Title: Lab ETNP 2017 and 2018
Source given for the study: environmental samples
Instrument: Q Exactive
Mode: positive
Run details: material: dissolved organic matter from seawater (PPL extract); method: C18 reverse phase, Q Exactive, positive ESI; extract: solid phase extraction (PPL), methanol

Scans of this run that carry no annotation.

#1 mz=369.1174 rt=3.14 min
# mass	Relative
173.0961	4882
189.0910	5328
215.1056	5524
231.1009	5027
259.0952	7165
277.1066	4508
287.0917	6405
305.1040	9999
323.1180	7695
333.0992	7725
334.1297	4595
351.1131	9848
351.1577	8437
352.1406	6797

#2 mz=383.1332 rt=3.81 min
# mass	Relative
203.1068	3777
215.1069	3472
231.1016	3867
259.0959	3955
273.1119	4271
287.0922	4051
301.1069	5968
319.1188	7825
337.1317	4457
347.1131	5448
351.1184	3548
365.1286	8503
365.1688	3715
383.1366	9999

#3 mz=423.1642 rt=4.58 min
# mass	Relative
201.0907	2241
213.0909	2322
227.1068	2529
257.1162	2326
285.1132	2379
299.1283	3066
341.1392	3209
345.1363	2829
359.1529	2944
387.1455	2533
391.1488	3232
405.1183	2952
405.1624	4869
423.1688	9999

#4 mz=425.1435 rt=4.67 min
# mass	Relative
213.0910	2257
241.1227	2315
255.1014	2719
283.0941	2289
301.1056	2529
315.1209	2632
329.1004	2715
333.1322	2286
343.1219	2376
347.1113	2790
361.1263	3618
389.1166	2405
407.1297	4060
425.1405	9999

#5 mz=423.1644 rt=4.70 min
# mass	Relative
213.0921	2592
225.0915	2608
253.1225	2776
257.1173	2812
299.1284	3065
313.1430	2764
327.1238	2859
341.1388	3522
345.1360	3209
359.1507	3833
387.1452	3612
391.1495	3342
405.1592	6142
423.1689	9999

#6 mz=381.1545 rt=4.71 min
# mass	Relative
201.0910	3442
215.1064	3927
229.1218	4019
257.1169	5326
271.1331	4285
285.1125	3587
299.1279	3820
303.1241	4433
317.1390	5255
335.1511	3429
345.1339	4341
349.1374	3807
363.1466	7486
381.1571	9999

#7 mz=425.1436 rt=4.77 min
# mass	Relative
227.1070	2705
241.1228	2663
257.1175	2683
269.1174	2632
283.1312	2573
287.1281	2602
301.1071	3198
315.1234	2839
319.1185	2607
343.1518	2617
347.1115	2873
361.1266	3889
407.1275	3579
425.1391	9999

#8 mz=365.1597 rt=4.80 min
# mass	Relative
199.1116	2770
227.1071	3300
241.1224	3159
255.1377	3072
273.1132	3126
287.1290	2955
301.1078	3144
301.1440	4915
319.1181	3249
319.1558	3192
329.1394	3711
347.1128	3327
347.1524	6324
365.1646	9999

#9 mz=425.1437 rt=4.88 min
# mass	Relative
213.0908	2656
227.1067	2973
269.1175	2593
273.1124	2558
301.1075	3493
301.1436	2824
315.1228	2507
343.1168	2805
343.1552	2778
347.1103	2536
361.1264	2939
407.1255	3589
407.1840	3049
425.1394	9999

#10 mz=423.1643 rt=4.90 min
# mass	Relative
253.1227	2657
271.1331	2419
285.1125	2929
299.1282	3252
327.1234	3065
341.1385	3595
345.1354	3000
359.1505	4505
363.1458	2434
377.1633	2769
387.1451	3687
391.1478	3312
405.1600	5093
423.1677	9999

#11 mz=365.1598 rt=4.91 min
# mass	Relative
199.1118	3624
213.0912	3323
227.1071	2972
241.1225	3341
283.1328	3026
287.1287	3286
301.1082	3057
301.1439	5737
319.1176	3441
319.1551	4167
329.1388	3755
347.1127	2983
347.1517	6023
365.1635	9999

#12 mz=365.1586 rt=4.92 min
# mass	Relative
199.1112	3152
241.1221	3856
259.1329	3191
273.1127	2808
283.1330	3327
287.1286	3141
301.1074	3025
301.1439	5561
319.1180	2794
319.1551	4105
329.1389	3748
347.1128	3603
347.1507	6133
365.1633	9999

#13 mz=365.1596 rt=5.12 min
# mass	Relative
157.1013	3169
227.1068	3916
241.1225	4187
255.1384	3713
259.1320	3589
269.1176	3444
273.1490	3338
283.1331	3381
287.1284	5584
301.1434	7095
319.1552	4624
329.1382	4432
347.1503	7804
365.1629	9999

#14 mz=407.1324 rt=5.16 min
# mass	Relative
227.1069	1133
241.1222	1085
255.1383	1244
283.1329	1335
297.1487	1218
301.1438	1159
325.1434	1082
329.1399	1297
343.1537	1788
361.1647	1124
371.1498	1268
389.1130	1133
389.1628	2612
407.1319	9999

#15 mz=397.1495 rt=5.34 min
# mass	Relative
213.0916	2629
229.1223	2859
231.1015	3073
245.1172	2885
255.1018	2636
259.0967	2614
273.1123	3388
287.1279	3081
301.1070	3774
319.1178	3608
333.1331	4470
361.1254	2761
379.1339	3698
397.1470	9999

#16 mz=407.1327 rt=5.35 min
# mass	Relative
227.1070	1376
283.1331	1522
297.1488	1398
301.1443	1286
311.1278	1374
315.1598	1344
325.1438	1435
329.1394	1712
343.1547	2170
361.1672	1465
371.1493	1379
375.1520	1293
389.1620	2519
407.1318	9999

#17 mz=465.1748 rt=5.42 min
# mass	Relative
239.1075	5631
253.1218	5241
281.1179	4605
295.1334	6541
309.1486	5167
323.1282	5301
341.1391	6309
351.1223	4902
387.1449	4870
401.1594	7585
405.1586	4842
419.1752	4619
429.1534	4577
447.1679	9999

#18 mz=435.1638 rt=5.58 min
# mass	Relative
265.1230	871
269.1173	765
283.1328	901
297.1128	932
311.1280	1097
325.1435	872
329.1391	737
357.1343	905
371.1483	1294
389.1619	1172
399.1380	912
403.1380	961
417.1511	1691
435.1703	9999

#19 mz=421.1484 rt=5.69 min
# mass	Relative
255.1389	871
283.1307	864
297.1103	893
297.1462	800
315.1559	864
329.1362	834
339.1559	853
343.1530	904
357.1310	915
357.1708	945
385.1626	858
403.1270	1084
403.1724	1286
421.1432	9999

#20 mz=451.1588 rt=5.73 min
# mass	Relative
241.1226	862
269.1167	840
281.1163	861
313.1065	788
313.1427	1001
327.1261	848
327.1540	820
355.1176	887
373.1241	1012
387.1853	929
401.1157	837
419.1286	820
433.1420	1437
451.1567	9999

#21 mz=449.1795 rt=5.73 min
# mass	Relative
265.1230	1296
297.1120	1423
297.1490	1286
325.1436	1252
339.1596	1231
343.1550	1475
353.1387	1231
357.1720	1171
371.1494	1741
385.1663	1629
403.1794	1523
413.1560	1389
431.1750	2875
449.1852	9999

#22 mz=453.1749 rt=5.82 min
# mass	Relative
211.1118	7896
227.1084	6626
241.1223	8064
269.1176	8570
283.1329	7012
297.1492	7609
311.1282	7265
315.1228	7909
329.1383	9776
357.1332	9999
375.1449	8261
417.1496	6746
421.1523	6810
435.1653	7596

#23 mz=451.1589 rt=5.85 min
# mass	Relative
173.0960	876
211.1119	918
253.1219	903
285.1104	949
327.1196	848
355.1548	1061
373.1237	881
373.1682	936
387.1866	1039
415.1804	942
419.1263	1030
433.1365	1244
433.1874	933
451.1541	9999

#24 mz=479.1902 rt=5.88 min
# mass	Relative
109.0649	6096
239.1429	4668
281.1169	5578
295.1331	4804
337.1434	5075
341.1391	4596
383.1493	4900
397.1649	4665
401.1619	6401
415.1765	4828
429.1558	5403
443.1624	7046
447.1702	5174
461.1878	9999

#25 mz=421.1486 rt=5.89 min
# mass	Relative
227.1063	763
255.1397	770
283.1333	784
297.1123	923
297.1483	909
325.1441	824
329.1386	790
339.1593	736
343.1552	1062
357.1703	1290
385.1667	1174
403.1365	1021
403.1802	1439
421.1424	9999

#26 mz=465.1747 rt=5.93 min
# mass	Relative
253.1227	962
271.1335	787
309.1489	797
313.1434	822
327.1234	975
341.1385	1120
355.1549	971
369.1302	903
387.1413	1108
401.1578	830
433.1499	1146
447.1559	1232
447.2086	894
465.1796	9999

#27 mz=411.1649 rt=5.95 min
# mass	Relative
173.0961	4038
203.1065	3667
227.1068	4209
241.1229	4272
255.1015	3750
273.1124	4873
287.1279	5317
301.1443	3725
315.1229	6567
333.1337	6044
347.1494	4702
375.1403	4072
393.1511	5483
411.1703	9999

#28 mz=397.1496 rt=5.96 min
# mass	Relative
231.1019	6005
245.1172	5082
259.0959	5605
273.1125	6913
273.1477	4765
287.1279	5639
291.1227	4763
301.1071	5244
301.1435	7890
315.1595	5244
319.1175	6362
361.1655	6332
379.1800	5590
397.1462	9999

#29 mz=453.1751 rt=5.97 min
# mass	Relative
227.1068	1988
241.1232	1985
255.1031	2121
283.1331	2113
297.1122	2536
311.1279	2455
315.1228	1990
329.1383	2162
343.1545	2282
357.1331	2773
375.1429	2409
389.1603	2153
435.1588	2290
453.1815	9999

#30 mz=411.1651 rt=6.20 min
# mass	Relative
227.1073	6157
231.1016	5419
245.1178	6122
259.1334	5004
273.1128	5600
287.1284	8158
301.1438	5912
305.1393	5112
315.1224	8617
315.1594	5053
333.1338	6157
347.1491	5014
393.1516	6537
411.1688	9999

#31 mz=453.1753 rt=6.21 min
# mass	Relative
241.1227	2868
255.1386	2291
269.1205	2292
283.1330	2281
297.1126	2210
297.1489	2163
311.1283	2237
315.1230	2370
329.1383	3156
343.1560	2173
357.1327	3008
375.1421	2746
389.1570	2585
453.1794	9999

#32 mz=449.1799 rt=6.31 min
# mass	Relative
107.0856	6515
237.1276	7728
255.1375	6539
283.1332	6323
297.1487	6462
311.1277	8122
325.1432	8801
343.1542	8026
353.1383	6780
371.1497	7386
385.1619	9393
403.1735	7867
417.1602	8142
431.1678	9999

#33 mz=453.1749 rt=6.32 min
# mass	Relative
227.1069	2759
241.1221	2456
269.1179	3213
271.1333	2514
283.1330	3049
297.1154	2455
301.1440	2494
311.1279	2394
329.1388	3091
343.1544	2376
357.1307	3232
357.1725	2472
375.1400	3051
453.1789	9999

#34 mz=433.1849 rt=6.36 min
# mass	Relative
199.1116	953
267.1380	1163
281.1537	1143
309.1485	1543
313.1436	942
327.1600	1218
337.1487	983
355.1547	1448
369.1696	1158
373.1686	1136
387.1832	1148
397.1606	1017
415.1761	1952
433.1886	9999

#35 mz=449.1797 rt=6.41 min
# mass	Relative
269.1179	4670
279.1372	4949
283.1327	5476
311.1642	4487
325.1430	4748
329.1382	4598
339.1594	5121
343.1544	4770
353.1377	5785
357.1709	4616
371.1459	5405
385.1620	5545
403.1729	5211
431.1661	9999

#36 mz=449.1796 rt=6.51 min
# mass	Relative
253.1228	725
265.1228	735
297.1495	745
311.1276	854
325.1438	767
343.1549	720
353.1382	974
371.1473	1183
385.1631	1109
399.1421	707
403.1723	864
417.1544	1093
431.1645	1295
449.1862	9999

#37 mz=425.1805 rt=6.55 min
# mass	Relative
213.0917	5342
217.0865	5215
227.1069	6507
241.1231	6218
269.1171	6099
287.1281	8338
301.1436	6864
315.1227	5850
329.1385	9999
347.1496	9449
361.1647	6059
375.1416	6434
407.1692	5787
425.1834	9687

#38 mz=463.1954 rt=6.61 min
# mass	Relative
201.0908	1215
237.1283	1098
265.1225	1225
279.1384	1298
297.1487	1119
307.1327	1250
311.1638	1090
325.1432	1445
339.1601	1477
367.1541	1710
399.1797	1393
403.1754	1107
445.1845	1875
463.2004	9999

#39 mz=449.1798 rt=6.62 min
# mass	Relative
107.0855	699
201.0904	700
267.1384	669
311.1278	904
325.1434	799
339.1592	776
343.1542	774
353.1377	668
353.1748	739
371.1506	722
403.1735	833
417.1535	941
431.1644	1179
449.1851	9999

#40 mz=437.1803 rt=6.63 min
# mass	Relative
211.1125	7216
225.1276	6531
239.1079	6460
253.1228	7112
267.1382	6724
285.1124	6512
299.1281	8974
313.1438	9040
327.1250	6753
341.1384	9399
359.1477	8425
373.1641	7017
405.1565	8156
419.1656	9999

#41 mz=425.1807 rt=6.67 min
# mass	Relative
213.1274	6258
227.1068	7472
229.1228	5859
241.1230	6534
245.1167	5992
255.1375	6568
269.1171	7461
287.1282	7354
301.1438	9999
315.1230	7210
315.1593	6324
329.1385	9748
347.1490	8619
407.1701	9136

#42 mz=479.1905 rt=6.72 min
# mass	Relative
107.0855	906
109.0649	1097
161.0965	956
173.0967	979
267.1378	1246
323.1282	1087
373.1650	1045
383.1489	997
383.1864	970
401.1597	991
415.1740	922
447.1646	1164
461.1741	909
479.1883	9999

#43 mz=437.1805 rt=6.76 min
# mass	Relative
225.1277	1662
239.1073	1688
241.1229	1549
253.1239	1736
267.1385	1515
271.1331	1913
313.1435	2063
341.1392	1876
359.1491	2411
373.1644	1847
387.1430	1505
405.1538	1522
419.2092	1604
437.1862	9999

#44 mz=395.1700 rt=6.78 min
# mass	Relative
173.0961	3222
215.1070	3364
229.1227	3532
243.1387	4062
257.1179	4238
271.1329	4960
289.1439	3935
299.1280	4873
317.1389	5214
331.1543	4541
345.1334	3657
363.1444	3337
377.1567	5117
395.1736	9999

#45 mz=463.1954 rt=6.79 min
# mass	Relative
109.0650	1274
119.0855	1168
157.1013	1095
173.0962	1335
213.0914	1014
311.1275	1095
325.1438	1065
339.1596	1091
367.1536	1158
385.1646	1437
399.1774	1413
431.1786	1505
445.1851	2598
463.2000	9999

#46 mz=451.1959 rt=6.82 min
# mass	Relative
241.1238	2228
285.1493	2233
295.1335	2442
309.1484	2264
313.1436	2643
327.1598	2314
341.1391	2312
355.1546	2835
373.1667	3137
387.1811	2341
415.1725	2444
419.1788	2399
433.1880	3229
451.2018	9999

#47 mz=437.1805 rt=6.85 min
# mass	Relative
157.1012	1599
171.1168	1573
199.1117	1754
229.1229	1588
253.1224	1550
267.1395	1577
285.1492	1721
299.1281	1717
313.1439	2129
341.1388	1788
359.1487	2320
405.1555	1953
419.1656	3056
437.1859	9999

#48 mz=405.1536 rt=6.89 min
# mass	Relative
267.1383	1060
281.1542	1355
285.1484	1313
299.1283	1047
299.1620	1194
313.1438	1349
323.1626	1117
327.1230	1210
327.1596	1499
341.1753	1442
359.1878	1488
369.1700	1201
387.1816	2212
405.1520	9999

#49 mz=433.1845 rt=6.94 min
# mass	Relative
107.0860	5629
109.0650	5532
255.1384	5590
293.1534	6235
311.1645	6572
339.1595	6445
343.1545	5590
357.1358	7157
357.1643	6821
371.1857	8676
389.2021	5932
399.1826	5820
403.1328	6137
417.1952	9999

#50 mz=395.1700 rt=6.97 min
# mass	Relative
211.1124	3630
215.1071	4382
229.1225	5288
243.1379	4133
257.1176	4453
271.1330	5112
289.1440	3872
299.1284	4516
303.1229	4082
317.1383	7187
331.1544	4848
359.1472	3598
377.1561	5761
395.1727	9999

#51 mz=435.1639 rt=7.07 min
# mass	Relative
107.0856	5137
119.0850	4756
147.0806	4670
211.1112	4882
269.1193	5082
283.1331	4752
297.1490	5611
311.1643	5890
325.1436	5752
339.1594	7027
357.1705	6462
371.1874	5823
403.1838	5149
417.1927	9999

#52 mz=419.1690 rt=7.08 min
# mass	Relative
253.1230	665
267.1375	697
295.1327	758
295.1692	751
299.1276	657
341.1371	736
341.1747	637
355.1906	785
373.1626	819
383.1885	812
387.1421	680
401.1507	925
401.2037	1021
419.1676	9999

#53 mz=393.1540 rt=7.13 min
# mass	Relative
171.1167	2016
241.1226	2229
255.1383	2007
269.1535	2759
287.1635	1804
297.1487	2863
315.1224	1805
315.1588	3359
329.1748	2634
347.1854	1935
357.1703	1753
361.1654	1771
375.1812	4167
393.1518	9999

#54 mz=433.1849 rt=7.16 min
# mass	Relative
119.0857	3561
157.1014	3798
211.1115	3705
253.1222	3823
267.1382	4771
281.1535	4129
295.1333	4126
309.1481	4308
313.1433	3723
323.1640	3650
355.1537	4875
369.1692	4108
387.1795	5263
415.1738	9999

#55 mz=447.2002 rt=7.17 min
# mass	Relative
109.0651	887
133.1011	861
157.1013	1112
223.1119	875
253.1223	895
267.1379	884
281.1532	864
323.1638	1076
341.1750	868
369.1697	1010
383.1859	951
387.1423	1006
411.1808	946
447.2046	9999

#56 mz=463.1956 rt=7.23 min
# mass	Relative
107.0856	6249
109.0650	7640
119.0856	6867
121.1013	6666
189.0909	7404
255.1378	6827
325.1441	6546
339.1586	7434
367.1551	7790
385.1640	7273
417.1903	5903
427.2131	7303
431.1706	8026
445.1811	9999

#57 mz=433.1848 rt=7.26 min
# mass	Relative
253.1231	970
267.1386	697
281.1538	721
295.1328	756
309.1480	631
327.1592	698
337.1431	599
355.1555	771
369.2074	652
387.1797	640
401.1587	810
415.1671	1144
415.2146	740
433.1895	9999

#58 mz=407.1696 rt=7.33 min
# mass	Relative
241.1229	1623
269.1534	1345
283.1329	1695
287.1277	1317
301.1431	1340
311.1273	1313
311.1638	1500
315.1589	1600
329.1379	1876
329.1749	1451
375.1425	1727
389.1529	1684
389.2029	1478
407.1677	9999

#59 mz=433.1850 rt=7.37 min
# mass	Relative
119.0855	626
157.1014	646
171.1168	593
183.1170	673
281.1534	707
295.1339	673
323.1644	657
327.1593	765
355.1544	776
373.1659	642
401.1609	861
415.1683	1394
415.2146	643
433.1895	9999

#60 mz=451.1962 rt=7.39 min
# mass	Relative
107.0858	6668
119.0854	6026
157.1013	6555
225.1276	6072
285.1479	5687
309.1484	6165
313.1438	6242
327.1597	6283
345.1699	6006
355.1544	7597
373.1654	7412
401.1584	7140
419.1691	6365
433.1828	9999

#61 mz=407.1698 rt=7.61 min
# mass	Relative
241.1227	1991
269.1180	1359
283.1321	1578
283.1684	1632
287.1267	1597
301.1443	1550
315.1586	1274
329.1378	1691
329.1750	1732
371.1870	1317
375.1420	1673
389.1518	1550
389.2017	1637
407.1668	9999

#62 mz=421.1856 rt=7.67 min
# mass	Relative
241.1230	1378
283.1331	1911
297.1488	1395
315.1591	1409
325.1432	1168
329.1384	1169
343.1537	2116
361.1639	1296
371.1492	1385
375.1804	1323
389.1576	1636
403.1676	1600
403.2115	1399
421.1891	9999

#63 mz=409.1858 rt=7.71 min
# mass	Relative
225.1285	3462
229.1225	4113
243.1382	3650
253.1229	4184
271.1331	4487
285.1494	4436
299.1282	6118
303.1597	3603
313.1434	4821
331.1541	5649
349.1651	3669
373.1630	3242
391.1735	4582
409.1917	9999

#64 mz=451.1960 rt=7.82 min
# mass	Relative
83.0495	1074
107.0859	1097
109.0650	1067
119.0858	1163
121.1015	1067
229.1231	1267
253.1218	1114
313.1436	1391
341.1390	1152
355.1544	1335
373.1635	1421
419.1712	1222
433.1805	1504
451.2025	9999

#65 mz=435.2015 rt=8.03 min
# mass	Relative
81.0701	3760
171.1166	4218
173.0963	3883
241.1219	4332
255.1384	3859
297.1494	4193
311.1645	4708
325.1435	4514
339.1593	3938
357.1694	6254
371.1857	4077
399.1804	4809
403.1755	4907
417.1877	9999

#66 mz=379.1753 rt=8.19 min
# mass	Relative
185.1326	2524
199.1124	2361
227.1436	2303
241.1227	2868
255.1378	2856
259.1314	2878
273.1483	2544
287.1281	2710
301.1437	3305
301.1804	2639
333.1689	2381
347.1476	3076
361.1637	2347
379.1723	9999

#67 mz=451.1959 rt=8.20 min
# mass	Relative
123.0806	1559
133.1012	1594
135.0808	1577
201.0916	1420
241.1233	1405
281.1547	1731
295.1340	1427
299.1279	1461
309.1490	1496
359.1483	1401
373.1632	1771
373.2025	1528
415.1729	1411
451.1997	9999

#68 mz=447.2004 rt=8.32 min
# mass	Relative
93.0699	704
133.0648	1011
175.0760	597
183.1169	637
267.1387	668
281.1175	650
281.1532	728
309.1491	688
337.1443	629
355.1544	590
383.2229	702
415.1737	910
429.1887	847
447.2054	9999

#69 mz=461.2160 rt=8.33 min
# mass	Relative
107.0857	1898
109.0647	1551
119.0853	1661
123.0806	1609
133.1013	1754
143.0856	1747
145.1013	1919
163.0745	1551
281.1511	1487
365.1753	1505
383.1859	1573
429.1931	1815
443.2042	1466
461.2210	9999

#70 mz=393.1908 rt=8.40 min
# mass	Relative
213.1272	3198
227.1431	2505
241.1228	2654
255.1381	3642
283.1338	3076
287.1634	2549
297.1483	3283
301.1436	2296
315.1589	4318
333.1693	2378
343.1535	2903
361.1656	2395
375.1787	4792
393.1944	9999

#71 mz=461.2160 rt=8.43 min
# mass	Relative
95.0854	1200
109.0649	1583
119.0856	1781
121.1014	1243
133.1013	1190
149.0961	1113
163.0755	1249
171.1170	1097
199.1115	1302
355.1900	1186
383.1863	1206
417.1875	1221
443.2052	2371
461.2218	9999

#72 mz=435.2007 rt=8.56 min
# mass	Relative
107.0857	1603
191.1066	1348
255.1378	1355
269.1535	1651
279.1382	1440
297.1494	1357
315.1586	1329
329.1750	1517
339.1579	1507
343.1537	1570
357.1691	2027
403.1737	1711
417.1896	1564
435.2071	9999

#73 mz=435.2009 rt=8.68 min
# mass	Relative
107.0857	882
109.0648	1160
159.1171	816
173.0964	1050
241.1215	838
243.1369	885
269.1536	854
297.1494	1052
311.1643	978
375.1788	838
399.1772	1047
403.1751	1037
417.1889	1017
435.2059	9999

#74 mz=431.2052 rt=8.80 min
# mass	Relative
81.0702	5000
107.0858	6011
109.0651	5565
131.0857	4394
133.1014	4545
135.0808	4705
145.1015	6892
173.0963	4836
197.1323	5195
215.1067	4800
353.1757	5864
367.1902	4868
371.1870	4569
413.1960	9999

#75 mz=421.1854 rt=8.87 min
# mass	Relative
93.0700	1351
95.0855	1301
171.1167	1295
173.0965	1228
183.1165	1284
187.1115	1296
269.1538	1454
283.1324	1625
297.1489	1261
343.1898	1396
371.1864	1582
389.1564	2070
403.2125	2030
421.1799	9999

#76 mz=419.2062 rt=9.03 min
# mass	Relative
93.0700	8754
119.0860	8175
133.1012	8290
157.1017	7367
161.0958	7367
211.1116	9649
281.1537	9999
309.1485	7331
327.1584	7396
341.1743	8576
359.1836	8769
369.1688	7775
381.2252	8747
401.1943	8669

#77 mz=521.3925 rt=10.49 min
# mass	Relative
81.0704	483
93.0702	532
95.0858	619
105.0702	531
107.0856	542
113.0599	625
121.1012	488
133.1012	610
137.0961	565
193.0998	483
296.6955	513
419.8750	512
489.3648	1095
521.3947	9999

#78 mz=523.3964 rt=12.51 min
# mass	Relative
143.0887	80
219.1746	1512
220.1778	1234
387.1778	264
523.3962	9999

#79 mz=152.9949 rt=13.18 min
# mass	Relative
88.0043	1716
88.9525	1971
89.0020	9999
97.0096	1034
98.0073	5414
98.0173	833
100.0144	3200
101.0112	1349
111.9684	8363
112.0179	4670
117.9596	2749
129.9790	3991
135.9702	1654
140.9754	1119
